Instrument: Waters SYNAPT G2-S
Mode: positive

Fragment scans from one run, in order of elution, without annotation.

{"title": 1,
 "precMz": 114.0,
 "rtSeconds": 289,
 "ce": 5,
 "ions": [[114.0,100]]}

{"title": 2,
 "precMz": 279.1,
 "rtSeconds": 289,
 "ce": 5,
 "ions": [[79.5,8],[81.8,11],[114.5,50],[121.8,12],[122.1,10],[137.2,13],[145.5,7],[156.5,13],[173.1,18],[174.7,17],[174.9,12],[196.3,7],[201.0,21],[201.1,24],[230.1,15],[279.0,8],[279.1,100],[279.4,7]]}

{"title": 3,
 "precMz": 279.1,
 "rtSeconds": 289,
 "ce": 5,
 "ions": [[136.9,11],[163.8,4],[173.1,6],[201.1,45],[201.9,6],[202.1,14],[231.1,12],[279.1,100],[279.1,81],[279.4,5]]}

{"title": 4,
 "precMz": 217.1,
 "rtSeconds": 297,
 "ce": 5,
 "ions": [[55.7,22],[79.1,16],[111.0,12],[111.6,15],[131.1,10],[152.1,18],[169.6,12],[174.9,12],[196.1,23],[200.7,20],[201.0,11],[202.1,14],[217.1,100]]}

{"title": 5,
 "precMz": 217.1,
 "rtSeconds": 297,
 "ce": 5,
 "ions": [[115.2,43],[146.8,58],[173.1,50],[217.1,100]]}

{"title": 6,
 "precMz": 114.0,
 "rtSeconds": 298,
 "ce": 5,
 "ions": [[62.1,38],[107.6,75],[112.0,63],[114.0,100]]}

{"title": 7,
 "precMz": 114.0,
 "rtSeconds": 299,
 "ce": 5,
 "ions": [[72.9,100],[73.3,56],[114.0,44]]}

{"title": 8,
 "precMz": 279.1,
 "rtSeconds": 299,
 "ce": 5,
 "ions": [[61.7,5],[84.1,5],[106.0,3],[113.9,3],[118.9,7],[125.6,4],[153.0,4],[186.5,3],[201.1,18],[202.1,11],[214.8,6],[218.5,6],[240.9,4],[249.7,4],[267.9,3],[268.5,4],[276.6,4],[279.1,100]]}

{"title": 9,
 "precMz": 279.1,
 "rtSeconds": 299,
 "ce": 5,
 "ions": [[69.9,4],[127.9,3],[128.2,4],[165.9,4],[171.0,3],[173.1,10],[174.1,5],[194.9,3],[201.0,25],[202.1,5],[202.1,5],[264.2,5],[276.5,3],[279.1,100],[279.2,3],[279.4,5]]}

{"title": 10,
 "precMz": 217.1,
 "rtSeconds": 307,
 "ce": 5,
 "ions": [[57.9,67],[69.3,43],[71.0,41],[135.3,50],[171.6,54],[181.0,41],[190.3,33],[191.0,52],[193.0,72],[197.6,59],[206.1,33],[217.1,39],[217.1,100]]}

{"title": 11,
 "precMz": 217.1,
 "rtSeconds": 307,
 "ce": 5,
 "ions": [[60.5,18],[61.1,83],[100.1,24],[113.0,67],[113.4,22],[158.0,28],[175.0,28],[179.0,28],[196.4,27],[217.1,100]]}

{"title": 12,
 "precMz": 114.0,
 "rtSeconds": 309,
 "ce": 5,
 "ions": [[50.4,37],[59.9,65],[66.0,100],[71.3,40],[78.2,44],[102.7,56],[106.4,47]]}

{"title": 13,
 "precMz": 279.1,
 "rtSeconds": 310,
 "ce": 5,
 "ions": [[78.0,18],[129.3,12],[157.5,8],[166.4,52],[173.1,8],[180.1,12],[189.0,12],[201.0,62],[202.1,7],[218.9,17],[229.3,11],[252.3,10],[258.6,7],[268.1,7],[279.1,46],[279.1,100],[279.1,16],[279.1,9]]}

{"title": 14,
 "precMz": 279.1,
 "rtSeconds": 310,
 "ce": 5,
 "ions": [[69.6,4],[146.1,2],[173.1,4],[201.0,5],[201.1,3],[201.5,3],[202.0,3],[202.1,4],[203.0,3],[234.1,3],[239.9,2],[265.3,9],[279.1,100]]}

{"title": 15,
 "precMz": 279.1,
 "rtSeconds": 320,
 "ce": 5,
 "ions": [[51.8,5],[75.5,5],[79.0,6],[90.5,5],[115.2,5],[143.9,11],[147.2,5],[160.5,15],[173.1,6],[201.0,37],[201.1,16],[217.5,11],[228.4,5],[260.4,5],[261.7,5],[267.7,5],[279.1,100],[279.1,6]]}

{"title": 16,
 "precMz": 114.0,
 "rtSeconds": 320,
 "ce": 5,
 "ions": [[60.4,59],[76.6,62],[97.0,100]]}

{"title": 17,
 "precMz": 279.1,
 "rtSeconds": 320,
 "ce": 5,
 "ions": [[78.1,4],[80.3,3],[141.1,4],[173.1,2],[176.5,3],[201.0,26],[202.1,6],[209.8,2],[279.1,100]]}

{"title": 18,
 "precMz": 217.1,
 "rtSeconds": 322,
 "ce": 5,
 "ions": [[60.8,76],[67.1,46],[72.6,76],[83.1,41],[84.4,100],[94.9,39],[129.0,33],[137.8,58],[144.8,30],[163.2,37],[179.1,43],[193.0,43],[211.8,65],[212.7,50],[217.1,39]]}

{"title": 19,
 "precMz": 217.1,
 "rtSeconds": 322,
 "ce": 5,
 "ions": [[70.6,52],[72.9,30],[111.0,89],[113.0,32],[147.3,29],[162.2,26],[217.1,100],[217.1,55]]}

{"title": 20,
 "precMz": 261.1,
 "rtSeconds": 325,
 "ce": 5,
 "ions": [[63.0,27],[76.7,16],[85.5,27],[98.5,18],[201.6,16],[201.6,100],[201.9,27],[213.9,22],[223.0,29],[230.8,30],[245.0,33],[261.1,80],[261.2,17]]}

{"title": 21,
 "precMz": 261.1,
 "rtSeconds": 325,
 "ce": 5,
 "ions": [[147.2,23],[156.7,17],[172.2,38],[174.0,18],[201.9,15],[230.1,30],[261.1,100]]}

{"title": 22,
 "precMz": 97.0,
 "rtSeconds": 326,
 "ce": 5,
 "ions": [[57.0,47],[57.8,100],[95.3,47]]}

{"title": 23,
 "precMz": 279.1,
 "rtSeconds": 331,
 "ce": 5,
 "ions": [[66.1,5],[74.1,5],[74.9,5],[79.2,7],[86.1,12],[97.3,3],[110.1,2],[154.1,3],[157.2,2],[168.1,3],[181.3,2],[184.3,2],[186.9,3],[190.0,3],[201.0,24],[202.1,2],[261.5,2],[279.1,100]]}

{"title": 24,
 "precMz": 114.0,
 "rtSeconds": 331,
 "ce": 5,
 "ions": [[72.9,26],[97.0,27],[99.0,30],[105.1,100]]}

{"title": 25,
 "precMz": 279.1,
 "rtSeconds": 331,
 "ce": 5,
 "ions": [[54.5,8],[175.1,5],[175.9,3],[201.0,40],[204.1,7],[210.2,3],[212.8,4],[215.7,3],[239.0,3],[239.7,6],[279.1,100],[279.2,4]]}

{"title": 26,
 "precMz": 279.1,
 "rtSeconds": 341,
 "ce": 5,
 "ions": [[128.7,5],[134.2,8],[141.9,7],[151.7,6],[152.4,7],[155.1,8],[162.9,5],[173.1,5],[195.5,7],[201.0,30],[202.1,8],[203.1,5],[208.1,5],[220.6,8],[220.9,8],[246.2,6],[279.1,100]]}

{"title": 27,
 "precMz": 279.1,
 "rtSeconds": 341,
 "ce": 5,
 "ions": [[65.3,3],[86.6,3],[122.1,11],[138.7,4],[173.1,3],[189.3,3],[201.0,9],[201.1,11],[201.1,3],[216.9,4],[223.1,4],[261.9,2],[262.9,7],[279.1,100]]}

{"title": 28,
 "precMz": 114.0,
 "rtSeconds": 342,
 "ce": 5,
 "ions": [[56.4,38],[66.3,57],[72.9,40],[73.0,33],[87.4,67],[114.0,100]]}

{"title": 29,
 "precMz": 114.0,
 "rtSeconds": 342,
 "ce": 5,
 "ions": [[114.0,100]]}

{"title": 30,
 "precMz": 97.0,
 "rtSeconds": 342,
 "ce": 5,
 "ions": [[70.6,74],[73.6,70],[84.0,100],[86.8,83],[89.9,100]]}

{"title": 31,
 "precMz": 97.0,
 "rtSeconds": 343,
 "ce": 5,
 "ions": [[59.3,100]]}

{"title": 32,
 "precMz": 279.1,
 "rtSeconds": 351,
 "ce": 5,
 "ions": [[57.2,6],[89.0,6],[97.5,9],[105.4,5],[122.5,5],[130.2,4],[147.1,4],[174.0,4],[180.5,6],[191.5,4],[199.0,5],[201.0,11],[205.7,4],[213.1,8],[221.3,7],[273.3,5],[279.1,5],[279.1,100]]}

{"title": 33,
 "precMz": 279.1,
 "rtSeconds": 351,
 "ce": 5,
 "ions": [[77.5,6],[128.1,8],[133.1,4],[157.9,4],[159.1,3],[163.7,12],[201.0,47],[201.1,40],[202.1,13],[209.6,3],[225.1,6],[231.0,5],[236.9,4],[237.1,5],[248.3,8],[252.1,5],[270.6,13],[279.1,100]]}

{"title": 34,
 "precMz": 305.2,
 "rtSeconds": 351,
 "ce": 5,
 "ions": [[67.8,17],[104.3,40],[111.0,22],[171.1,23],[203.0,48],[223.1,70],[223.3,24],[250.6,18],[266.9,49],[267.0,32],[285.8,28],[296.7,17],[305.2,100]]}

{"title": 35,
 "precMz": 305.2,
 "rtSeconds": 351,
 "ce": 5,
 "ions": [[56.4,17],[77.3,18],[86.7,38],[88.8,19],[169.0,12],[193.0,27],[298.1,38],[305.2,100]]}

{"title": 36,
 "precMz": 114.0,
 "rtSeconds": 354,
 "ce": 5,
 "ions": [[63.4,61],[63.6,61],[72.9,40],[88.8,71],[104.2,63],[109.3,100],[114.0,50],[114.1,79]]}

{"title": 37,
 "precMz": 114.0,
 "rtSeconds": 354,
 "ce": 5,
 "ions": [[72.9,39],[89.9,39],[114.1,100],[114.2,82]]}

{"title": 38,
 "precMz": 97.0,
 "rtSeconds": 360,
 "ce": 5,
 "ions": [[67.7,100],[78.4,50],[89.2,49],[93.0,36]]}

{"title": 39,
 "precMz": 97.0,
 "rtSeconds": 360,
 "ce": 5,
 "ions": [[79.2,100]]}

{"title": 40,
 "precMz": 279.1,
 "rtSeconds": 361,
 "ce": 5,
 "ions": [[57.4,11],[61.8,4],[86.6,4],[89.8,3],[90.7,3],[169.0,4],[201.0,15],[201.1,17],[201.8,5],[202.1,15],[208.3,5],[229.5,7],[239.9,3],[248.6,4],[258.5,6],[260.7,10],[279.1,100],[279.2,3]]}

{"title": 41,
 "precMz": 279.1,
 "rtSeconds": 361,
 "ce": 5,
 "ions": [[147.6,4],[171.0,9],[182.1,6],[199.7,4],[201.0,10],[201.1,38],[201.7,6],[202.1,4],[217.0,11],[218.5,3],[229.7,4],[235.1,3],[237.9,3],[247.4,3],[251.0,18],[269.9,4],[279.1,100],[279.1,43]]}

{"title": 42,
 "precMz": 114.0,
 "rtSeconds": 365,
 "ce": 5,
 "ions": [[50.1,74],[54.5,83],[107.2,79],[114.0,100]]}

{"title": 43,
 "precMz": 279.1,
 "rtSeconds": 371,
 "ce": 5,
 "ions": [[50.1,5],[60.4,12],[107.1,5],[113.2,14],[133.4,5],[149.0,5],[155.6,8],[178.3,6],[198.4,8],[201.0,9],[204.6,4],[214.3,4],[214.6,6],[252.2,5],[258.7,6],[279.1,100],[279.1,39],[279.2,6]]}

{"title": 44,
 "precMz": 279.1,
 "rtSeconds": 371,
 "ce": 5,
 "ions": [[77.0,4],[78.0,5],[78.4,7],[95.0,10],[105.8,6],[128.9,4],[171.0,6],[172.9,29],[173.1,7],[179.0,7],[191.0,5],[201.0,5],[201.0,37],[202.4,4],[203.7,10],[216.9,5],[264.9,18],[279.1,100]]}

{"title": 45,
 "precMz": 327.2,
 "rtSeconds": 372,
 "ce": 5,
 "ions": [[60.0,37],[61.0,25],[68.4,35],[82.2,63],[89.1,45],[114.5,20],[114.9,45],[117.1,18],[119.1,100],[119.9,60],[133.1,28],[136.2,16],[147.4,28],[185.7,30],[197.0,23],[280.8,21],[282.4,22],[299.1,31]]}

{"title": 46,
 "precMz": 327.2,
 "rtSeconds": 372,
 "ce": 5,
 "ions": [[58.1,53],[68.9,26],[93.0,38],[125.6,38],[133.2,42],[173.4,100],[173.5,28],[204.0,53],[206.8,34],[284.0,68],[287.0,43],[287.1,45],[311.2,30],[317.8,30]]}

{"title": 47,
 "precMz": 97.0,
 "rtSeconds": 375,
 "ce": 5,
 "ions": [[52.0,54],[52.2,49],[55.2,48],[56.9,43],[61.1,46],[64.3,62],[71.7,100],[76.2,59],[77.4,51]]}

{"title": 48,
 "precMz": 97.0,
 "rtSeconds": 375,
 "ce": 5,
 "ions": [[57.0,45],[73.3,100]]}

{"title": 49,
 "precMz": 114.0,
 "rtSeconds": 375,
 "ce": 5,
 "ions": [[72.9,80],[91.1,100],[99.4,66],[106.6,34],[114.0,42],[114.1,25]]}

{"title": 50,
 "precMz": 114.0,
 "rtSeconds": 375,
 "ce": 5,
 "ions": [[73.1,67],[114.1,100]]}

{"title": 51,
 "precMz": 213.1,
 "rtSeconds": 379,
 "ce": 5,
 "ions": [[55.3,41],[62.9,31],[63.0,31],[78.6,43],[82.3,42],[85.0,31],[99.7,84],[102.7,47],[108.2,39],[110.2,59],[110.6,67],[115.4,47],[170.9,31],[186.4,49],[213.1,100]]}

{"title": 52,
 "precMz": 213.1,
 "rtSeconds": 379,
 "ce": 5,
 "ions": [[91.4,98],[120.3,40],[134.9,44],[157.0,47],[213.1,100]]}

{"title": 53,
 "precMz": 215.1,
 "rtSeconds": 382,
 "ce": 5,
 "ions": [[131.9,33],[133.6,89],[170.9,54],[203.1,87],[214.9,57],[215.1,37],[215.1,100]]}

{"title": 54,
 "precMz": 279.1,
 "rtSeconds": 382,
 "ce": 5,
 "ions": [[80.0,4],[85.3,7],[119.6,4],[119.8,5],[147.1,3],[151.5,12],[171.9,5],[183.8,12],[200.4,4],[201.0,10],[212.3,5],[213.1,4],[214.0,4],[247.2,6],[279.1,100]]}

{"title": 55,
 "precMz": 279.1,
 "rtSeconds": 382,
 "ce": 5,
 "ions": [[145.0,3],[201.0,34],[202.0,6],[206.4,4],[213.3,3],[227.1,3],[235.0,3],[249.0,4],[251.5,5],[275.2,5],[279.1,100]]}

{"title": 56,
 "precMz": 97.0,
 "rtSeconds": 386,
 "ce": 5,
 "ions": [[50.4,100],[59.3,72]]}

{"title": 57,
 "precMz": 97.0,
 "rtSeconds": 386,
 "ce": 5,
 "ions": [[51.7,73],[52.8,100],[57.0,87]]}

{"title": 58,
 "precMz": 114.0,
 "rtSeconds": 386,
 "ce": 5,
 "ions": [[51.9,21],[53.7,19],[66.6,56],[99.0,19],[110.6,100],[111.9,23],[114.0,57]]}

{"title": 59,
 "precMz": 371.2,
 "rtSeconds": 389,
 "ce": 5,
 "ions": [[80.0,21],[85.8,28],[108.7,20],[114.6,29],[133.1,28],[145.1,27],[216.0,20],[220.1,35],[277.0,23],[283.1,32],[283.8,21],[328.0,39],[328.6,27],[336.1,43],[351.5,100],[361.5,44],[365.8,24],[371.2,21]]}

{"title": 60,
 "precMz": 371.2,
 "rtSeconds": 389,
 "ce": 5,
 "ions": [[117.4,100],[136.9,13],[166.5,26],[210.1,14],[217.1,33],[252.0,18],[284.8,12],[293.2,36],[293.8,26],[313.8,16],[320.3,13],[331.1,34],[354.5,44]]}
